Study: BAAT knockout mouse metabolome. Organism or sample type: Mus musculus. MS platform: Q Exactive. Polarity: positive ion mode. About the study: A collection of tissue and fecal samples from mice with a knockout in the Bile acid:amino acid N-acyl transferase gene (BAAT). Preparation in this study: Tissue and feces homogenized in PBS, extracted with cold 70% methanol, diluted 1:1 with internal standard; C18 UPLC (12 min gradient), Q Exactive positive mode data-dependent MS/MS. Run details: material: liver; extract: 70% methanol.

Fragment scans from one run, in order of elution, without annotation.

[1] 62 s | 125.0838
50.031:4 56.050:6 82.065:12 83.060:10 84.044:6 84.056:6 84.081:11 97.040:5 97.076:11 107.060:13 108.045:5 108.056:9 108.081:10 125.082:100

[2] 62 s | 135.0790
69.070:3 70.073:3 86.096:76 87.100:100 88.097:4 88.103:24 89.107:5 91.000:7 100.006:12 121.957:4 122.957:2 123.965:5

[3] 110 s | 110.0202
59.085:2 65.039:2 72.937:3 82.065:14 84.003:2 87.004:100 89.002:4 96.009:22 98.007:5 99.006:3

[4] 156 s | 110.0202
72.941:3 82.065:14 87.004:100 89.002:5 96.009:21 98.007:6

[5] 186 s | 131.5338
57.070:3 69.070:3 71.929:5 72.937:11 86.096:100 88.004:13 89.940:3 90.055:4 90.948:5 97.010:16 107.951:4 113.964:4 115.964:3 125.961:6

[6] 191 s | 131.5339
69.070:3 71.929:6 72.937:14 86.060:3 86.096:100 88.004:16 89.940:4 90.055:4 90.948:6 97.009:19 107.950:4 113.964:3 115.964:3 125.961:9

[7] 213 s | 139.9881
56.902:4 57.935:32 80.945:6 91.067:9 98.060:8 116.972:100

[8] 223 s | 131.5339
69.070:3 71.929:4 72.937:5 86.060:3 86.096:100 88.004:24 90.055:3 90.948:2 97.010:35 106.015:3 115.964:8 116.972:2 125.961:5

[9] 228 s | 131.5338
69.070:2 71.929:4 72.937:7 86.096:100 88.004:28 89.940:4 90.055:3 97.010:37 106.015:3 107.950:3 113.964:2 115.965:7 116.972:2 125.961:5

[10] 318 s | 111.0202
57.935:3 68.050:5 78.999:2 83.060:6 87.004:4 88.004:68 91.062:5 93.045:3 94.029:5 97.010:100 106.015:18

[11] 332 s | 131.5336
69.070:2 72.044:2 78.999:3 86.096:71 87.004:3 88.004:76 97.010:100 106.015:12 115.964:21 116.972:8

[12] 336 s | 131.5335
78.999:3 86.096:81 88.004:91 90.055:3 97.010:100 100.013:2 106.015:13 111.020:2 115.964:21 116.972:7

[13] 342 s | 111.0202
57.935:5 68.049:5 83.060:5 87.004:3 88.004:73 91.070:4 93.044:4 94.029:7 97.010:100 106.015:12

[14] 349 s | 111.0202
57.935:3 68.050:4 69.070:2 79.005:2 83.061:4 88.004:57 93.045:4 97.010:100 106.015:16

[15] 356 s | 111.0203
68.050:4 69.070:2 83.060:4 88.004:73 94.029:4 97.010:100 106.015:9

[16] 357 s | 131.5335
57.935:2 72.044:3 78.999:2 86.096:59 87.004:2 88.004:66 90.055:2 97.010:100 100.014:2 106.015:11 115.964:22 116.972:8

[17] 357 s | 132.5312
72.044:3 86.096:87 87.100:7 88.004:11 88.022:5 89.002:79 90.055:4 97.009:12 98.007:100 100.014:3 101.011:3 107.013:12 117.960:23 118.967:4

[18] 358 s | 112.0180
70.029:4 70.921:4 83.086:5 85.988:4 88.004:6 89.002:62 97.010:10 98.007:100 107.012:12

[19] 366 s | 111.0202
57.935:2 68.049:3 83.060:3 88.004:73 93.045:3 94.029:6 96.066:2 97.010:100 100.011:2 106.015:13

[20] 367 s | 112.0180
88.004:10 89.002:70 97.010:10 98.007:100 107.013:18

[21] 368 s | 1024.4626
64.058:2 70.065:8 72.081:3 84.081:3 86.096:3 120.081:3 407.074:2 427.215:2 483.132:3 497.142:7 498.150:27 557.163:39 616.176:100

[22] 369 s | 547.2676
143.000:7 146.995:5 174.990:37 185.011:6 203.021:35 389.162:40 407.169:9 411.183:8 429.193:10 445.188:73 447.203:20 463.203:6 465.214:99 483.225:100

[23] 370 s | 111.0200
57.935:4 83.060:4 87.004:5 88.004:82 93.045:4 97.010:100 106.015:9

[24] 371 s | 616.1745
59.940:3 386.178:5 483.128:10 497.144:19 498.150:34 557.164:56 616.176:100

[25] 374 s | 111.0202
55.055:2 57.935:3 68.050:3 78.999:3 83.060:3 88.004:60 93.045:3 94.029:3 97.010:100 106.015:16

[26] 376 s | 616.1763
50.031:3 91.986:4 483.130:9 497.144:19 498.151:25 557.164:49 599.456:5 616.176:100

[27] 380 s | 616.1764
69.012:5 91.070:7 358.784:7 483.128:10 497.143:21 498.148:25 512.172:7 557.163:44 616.176:100

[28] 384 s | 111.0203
83.060:3 88.004:61 93.045:2 94.029:2 97.010:100 106.014:10

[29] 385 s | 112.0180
57.074:4 59.930:5 89.002:97 97.010:11 98.007:100 107.012:10

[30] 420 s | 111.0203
55.055:2 57.935:4 68.049:2 83.060:4 88.004:74 91.069:5 93.045:3 97.010:100 106.015:10
